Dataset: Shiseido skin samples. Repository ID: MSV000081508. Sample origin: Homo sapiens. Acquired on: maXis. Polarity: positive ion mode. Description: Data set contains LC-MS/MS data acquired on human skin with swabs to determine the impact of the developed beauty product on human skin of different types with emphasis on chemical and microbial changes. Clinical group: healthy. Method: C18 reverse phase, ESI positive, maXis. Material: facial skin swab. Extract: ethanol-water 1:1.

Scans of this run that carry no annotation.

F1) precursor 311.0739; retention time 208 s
strong (>30%): 156.011 156.074
medium (5-30%): 92.050 108.043 154.041 156.039 157.072 173.060 176.907 183.142 218.020 221.920 242.056 245.102 272.924 277.986 291.963 304.162

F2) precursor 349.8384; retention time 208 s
strong (>30%): 89.059 133.085 177.111
medium (5-30%): 102.067 117.090 124.080 134.090 155.101 164.107 178.109 199.125 221.137 222.142 265.166 283.176 309.189 327.203
weak (<5%): 293.149

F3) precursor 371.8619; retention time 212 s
strong (>30%): 89.060 133.085 177.111
medium (5-30%): 87.042 90.060 117.088 124.081 146.091 155.103 164.101 175.101 199.125 221.137 233.069 265.162 277.093 283.175 327.200

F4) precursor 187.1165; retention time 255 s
strong (>30%): 187.120
medium (5-30%): 86.976 162.986 181.121
weak (<5%): 169.119 170.002

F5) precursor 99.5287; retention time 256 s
strong (>30%): 78.997 82.991 88.022 97.027

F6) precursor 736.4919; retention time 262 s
strong (>30%): 103.075 133.086 147.102 161.127 177.109 349.177
medium (5-30%): 89.058 155.096 193.095 217.104 248.137 287.169 422.201 431.272 445.240 472.834 713.833 719.472

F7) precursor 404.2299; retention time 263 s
strong (>30%): 89.061 103.072 117.093 133.084 147.101 161.115 177.112 180.106 377.205 401.732
medium (5-30%): 129.088 175.110 199.096 207.049 221.134 330.877 350.859 373.859

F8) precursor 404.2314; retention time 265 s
strong (>30%): 103.076 117.089 202.116 270.241 404.235
medium (5-30%): 121.039 133.083 180.104 240.923 244.207 245.140 247.079 255.175 261.096 334.193 335.134 402.229 402.256

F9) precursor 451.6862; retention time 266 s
strong (>30%): 103.075 232.993 440.188 440.688 448.767 449.266
medium (5-30%): 147.099 177.110 186.988 189.164 235.167 251.005 275.005 367.019 409.027 431.181 431.687 441.187

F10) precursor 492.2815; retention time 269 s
strong (>30%): 103.074 133.085 492.287
medium (5-30%): 117.090 147.105 187.111 191.127 195.106 217.100 246.143 253.171 261.145 283.163 327.877 465.266 489.286 490.271 490.309

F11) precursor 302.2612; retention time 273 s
strong (>30%): 226.215 266.246
medium (5-30%): 227.219 236.236 267.250 284.220 284.257 302.260
weak (<5%): 246.220 255.244

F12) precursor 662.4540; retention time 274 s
strong (>30%): 103.074 117.089 147.102 161.114 191.130 249.168
medium (5-30%): 89.059 104.078 109.076 118.093 177.108 180.102 205.141 425.490 469.326 470.335 510.673 558.336

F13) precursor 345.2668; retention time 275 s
strong (>30%): 226.215
medium (5-30%): 227.220

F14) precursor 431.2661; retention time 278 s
strong (>30%): 103.074 117.090 133.087 147.100 161.116 177.110
medium (5-30%): 89.058 131.105 158.089 187.114 191.126 199.097 235.156 238.146 249.161 283.174 365.278 431.261

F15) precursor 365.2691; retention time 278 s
strong (>30%): 126.052 240.232 262.211 307.271
medium (5-30%): 241.231 247.089 263.215 308.274
weak (<5%): 159.033 225.061 242.242 309.958

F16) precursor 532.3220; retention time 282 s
strong (>30%): 103.075 117.090 147.100
medium (5-30%): 87.081 89.059 101.060 104.078 131.069 133.085 161.115 175.092 177.112 205.143 221.134 224.132 235.151 530.284 530.784

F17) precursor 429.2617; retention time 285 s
strong (>30%): 133.059 190.081 240.193 297.215 354.237
medium (5-30%): 115.049 145.061 177.116 183.173 191.084 195.105 311.907 355.237 411.264 412.268
weak (<5%): 173.062 229.093 298.221

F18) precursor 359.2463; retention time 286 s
strong (>30%): 115.086 226.215 297.251
medium (5-30%): 116.068 133.097 134.098 142.049 159.074 227.224 245.075 254.912 270.245 287.268 288.273 298.256 315.263 341.244 359.249

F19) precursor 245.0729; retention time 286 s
strong (>30%): 245.074
medium (5-30%): 166.929 211.135 217.045
weak (<5%): 220.110

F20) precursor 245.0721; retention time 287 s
strong (>30%): 202.941 226.177
medium (5-30%): 209.049

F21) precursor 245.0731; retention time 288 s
strong (>30%): 125.998 173.013

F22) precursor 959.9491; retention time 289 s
strong (>30%): 103.075 199.108 268.983 375.216 587.943 596.220 596.327 611.832 657.971 659.176 674.143 678.043 680.351 724.356 759.977 831.888 844.484 875.048

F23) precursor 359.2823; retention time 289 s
strong (>30%): 226.215
medium (5-30%): 227.218
weak (<5%): 115.087 297.252

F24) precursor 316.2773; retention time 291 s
strong (>30%): 280.262
medium (5-30%): 85.099 97.112 103.075 195.051 217.110 236.246 250.249 255.131 256.132 260.238 262.255 264.962 278.245 281.266 292.203 298.271 314.186

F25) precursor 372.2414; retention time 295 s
strong (>30%): 133.059 240.193
medium (5-30%): 134.064 184.175 241.200 297.218
weak (<5%): 76.042 118.090 141.074 183.173 226.213 298.224 351.902 354.242

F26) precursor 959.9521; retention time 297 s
strong (>30%): 959.966
medium (5-30%): 177.111 184.068 413.675 487.295 535.773 576.674 627.243 696.990 744.662 750.032 810.637 811.123 844.444 866.822 903.834 922.020 955.427

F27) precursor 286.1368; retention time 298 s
strong (>30%): 201.054 268.259
medium (5-30%): 135.044 171.049 185.096 194.908 202.056 226.227 241.042 246.065 249.944 250.935 266.951 267.014 267.938 269.917

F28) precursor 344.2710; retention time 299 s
strong (>30%): 133.084 226.213 240.232
medium (5-30%): 95.083 150.070 178.169 188.068 215.167 241.241 252.871 274.950 285.195 308.911 311.885 325.216 326.917 327.199 342.272

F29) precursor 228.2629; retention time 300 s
strong (>30%): 99.981 105.072 107.085 136.003 144.000 157.099 181.102
medium (5-30%): 121.101 206.027

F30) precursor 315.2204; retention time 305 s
strong (>30%): 240.194
medium (5-30%): 133.060 183.174 212.199 241.199

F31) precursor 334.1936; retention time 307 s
strong (>30%): 127.999 183.173 240.194 241.198 280.156 309.185 315.222 327.192
medium (5-30%): 95.086 114.958 115.998 133.057 179.084 184.175 256.154 284.136 299.673 309.217

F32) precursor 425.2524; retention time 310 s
strong (>30%): 103.076 117.090 133.083 179.118 189.162 209.120 215.880 231.138 236.870 243.119 273.850 338.893 361.221 364.285 374.797 422.734 422.773 423.233

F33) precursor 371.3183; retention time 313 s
strong (>30%): 268.262
medium (5-30%): 269.267

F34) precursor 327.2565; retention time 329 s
strong (>30%): 226.215
medium (5-30%): 203.917 227.217 271.928 299.905
weak (<5%): 99.090 117.106 129.075 183.200 211.097 221.099 239.220 280.273 291.955 299.267 300.255 320.873

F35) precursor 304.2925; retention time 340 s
strong (>30%): 91.053 212.236
medium (5-30%): 92.056 155.080 180.933 191.006 204.894 213.244 236.048 278.916 285.152 290.153 293.921 294.917

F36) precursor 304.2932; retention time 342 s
strong (>30%): 91.055 212.235
medium (5-30%): 113.057 203.112 230.157 243.208 261.133 263.184 266.923 284.906 286.139 302.712

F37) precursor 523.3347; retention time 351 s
strong (>30%): 103.075 117.089 147.101
medium (5-30%): 131.105 132.114 133.084 145.123 161.117 175.134 191.126 205.141 227.125 237.170 263.182 315.178 343.206 442.486 507.495

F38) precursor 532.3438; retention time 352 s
strong (>30%): 103.075 117.091 161.116 205.144 238.143 529.334 530.330
medium (5-30%): 89.059 113.062 118.095 131.109 133.083 143.092 147.099 175.131 199.090 219.160 275.186

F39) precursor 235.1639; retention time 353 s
strong (>30%): 179.101 180.106 185.129 191.957 209.063 219.151 224.137
medium (5-30%): 176.082

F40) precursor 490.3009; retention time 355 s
strong (>30%): 89.059 117.090 131.105 133.087 191.125 194.119 205.150 208.139 251.191 267.830 359.204 487.289 487.811 488.321
medium (5-30%): 143.086 165.102 223.142 405.243

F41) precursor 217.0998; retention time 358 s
strong (>30%): 217.103
medium (5-30%): 216.101 216.147 217.077 217.179
weak (<5%): 217.216 217.251

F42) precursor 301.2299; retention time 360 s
strong (>30%): 191.176 209.190 227.201 283.225
medium (5-30%): 81.070 95.086 103.041 109.098 121.104 122.109 125.127 135.117 149.011 184.936 192.180 210.192 228.205 267.126

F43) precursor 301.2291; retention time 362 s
strong (>30%): 135.111 191.173 201.115 209.188 211.968 212.887 260.162 298.275
medium (5-30%): 103.076 157.157 161.130 223.164 227.195 251.863 283.168 287.117 288.058 299.185

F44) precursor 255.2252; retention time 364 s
strong (>30%): 85.102 89.064 97.063 115.070 129.095 163.146 184.113 212.944 219.209 223.930 237.224 239.150
medium (5-30%): 109.100 139.178 149.128 157.119 167.146 231.042

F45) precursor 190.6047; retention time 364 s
strong (>30%): 98.972 167.024
medium (5-30%): 94.074 95.086 109.101 112.990 121.098 125.076 141.126 149.012 185.032 188.109

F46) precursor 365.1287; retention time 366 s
strong (>30%): 365.133
medium (5-30%): 117.091 245.142 252.172 268.147 277.099 313.680 316.239 321.015 321.118 322.282 333.186 334.222 347.376 348.207 348.696 361.196 363.213

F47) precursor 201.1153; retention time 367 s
strong (>30%): 95.088 113.984 131.996 150.007 168.018
medium (5-30%): 114.086 155.058 161.970 190.111

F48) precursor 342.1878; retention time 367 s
strong (>30%): 296.186 298.198 316.215
medium (5-30%): 135.084 194.905 245.197 251.162 267.160 281.190 285.174 287.201 287.241 299.215 312.142 314.200 317.217 318.248 333.185

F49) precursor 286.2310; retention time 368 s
strong (>30%): 76.039 211.205
medium (5-30%): 95.086 212.208
weak (<5%): 109.100 123.119 268.226

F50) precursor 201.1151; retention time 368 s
strong (>30%): 150.008 152.005 165.129 168.017 177.952 186.022
medium (5-30%): 94.005 111.116 113.986 114.084 155.975 157.048 172.107

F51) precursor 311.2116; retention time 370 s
strong (>30%): 311.214
medium (5-30%): 232.928 253.056 256.881 268.288 269.913 271.913 272.884 291.910 292.901 293.182 302.160
weak (<5%): 83.018

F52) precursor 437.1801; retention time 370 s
strong (>30%): 419.173 437.184
medium (5-30%): 126.093 161.116 254.216 259.129 272.887 277.003 327.185 365.144 375.237 381.167 401.177 415.008 417.334 420.179 435.252 435.306

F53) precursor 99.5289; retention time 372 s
strong (>30%): 79.016 88.022 97.031
medium (5-30%): 79.047 87.035

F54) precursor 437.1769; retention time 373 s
strong (>30%): 419.177
medium (5-30%): 89.061 168.102 244.909 269.113 277.016 304.974 365.139 371.167 383.163 401.163 403.159 417.285 419.049 419.413 420.182 421.168 428.838

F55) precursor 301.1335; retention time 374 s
strong (>30%): 95.085 121.091 149.091 193.033 193.192 221.217 245.224 263.218 275.149 283.167 283.188 299.190
medium (5-30%): 189.173 246.173

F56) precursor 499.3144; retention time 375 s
strong (>30%): 89.057 133.084 177.106 214.150 253.216 350.908 449.945 475.948 483.531 496.397 497.033 497.318 497.810 499.321
medium (5-30%): 99.086 153.122 206.129 293.209

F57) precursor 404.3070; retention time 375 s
strong (>30%): 95.084 109.100 158.115 229.199 247.207 268.189 280.189 322.238 336.254
medium (5-30%): 191.141 223.193 254.176 270.248 294.209 319.907 323.241 348.254 358.305

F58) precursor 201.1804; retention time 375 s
strong (>30%): 83.083 85.100 95.083 97.994 103.076 109.103 160.142 178.974

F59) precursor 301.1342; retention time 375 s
strong (>30%): 133.085 193.192 241.118 253.905 257.143 259.145 264.234 275.154 277.178 282.147 283.173 284.029 285.274 293.143 298.917 299.162

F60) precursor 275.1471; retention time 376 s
strong (>30%): 239.123 257.138 260.082
medium (5-30%): 192.192 194.903 212.919 239.152 251.082 255.932 257.246
